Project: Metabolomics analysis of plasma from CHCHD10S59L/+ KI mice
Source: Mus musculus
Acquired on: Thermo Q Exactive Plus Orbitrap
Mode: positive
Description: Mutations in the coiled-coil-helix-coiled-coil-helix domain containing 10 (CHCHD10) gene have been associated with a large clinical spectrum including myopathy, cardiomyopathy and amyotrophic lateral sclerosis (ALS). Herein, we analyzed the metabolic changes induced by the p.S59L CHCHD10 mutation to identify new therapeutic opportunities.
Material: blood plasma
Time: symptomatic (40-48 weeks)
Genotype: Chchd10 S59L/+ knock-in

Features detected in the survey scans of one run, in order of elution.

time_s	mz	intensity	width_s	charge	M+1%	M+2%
576	110.028	6.9e5	3	-	-	-
576	217.130	5.6e5	3	-	-	-
576	61.041	5.3e5	2	-	-	-
577	231.062	6.0e5	2	-	-	-
577	104.108	1.4e6	2	-	-	-
578	624.389	3.3e5	4	-	-	-
578	733.479	2.6e5	4	-	-	-
578	154.059	7.3e5	4	-	-	-
578	170.033	5.9e5	3	-	-	-
578	136.048	4.5e5	3	-	-	-
578	582.298	5.6e5	5	-	-	-
579	536.373	1.1e6	4	1	32	-
579	679.442	3.6e5	3	-	-	-
579	566.323	8.3e5	3	1	39	-
579	264.150	4.9e5	3	-	-	-
579	625.394	3.1e5	3	-	-	-
579	583.301	2.8e5	4	-	-	-
580	524.683	5.3e5	3	-	-	-
580	528.382	4.3e5	3	-	-	-
580	862.576	8.4e5	2	2	117	-
580	666.427	8.5e5	2	2	73	-
580	676.912	2.9e5	2	-	-	-
580	58.259	2.6e5	2	-	-	-
580	551.329	5.5e5	1	2	45	-
580	612.316	2.8e5	3	-	-	-
581	506.361	1.2e6	3	1	37	-
581	524.054	8.1e5	3	1	29	-
581	600.891	7.4e5	2	2	92	-
581	611.878	4.3e5	3	2	68	-
581	592.347	1.9e6	3	1	38	19
581	797.039	1.0e6	3	2	115	-
581	545.842	6.5e5	3	-	-	-
581	546.847	6.3e5	3	-	-	-
581	623.290	5.1e5	4	-	-	-
581	550.828	3.3e5	3	-	-	-
581	807.024	4.3e5	2	2	129	-
581	564.439	3.4e5	2	-	-	-
581	627.473	3.1e5	2	-	-	-
582	568.362	1.0e6	3	1	34	-
582	61.041	7.1e5	8	-	-	-
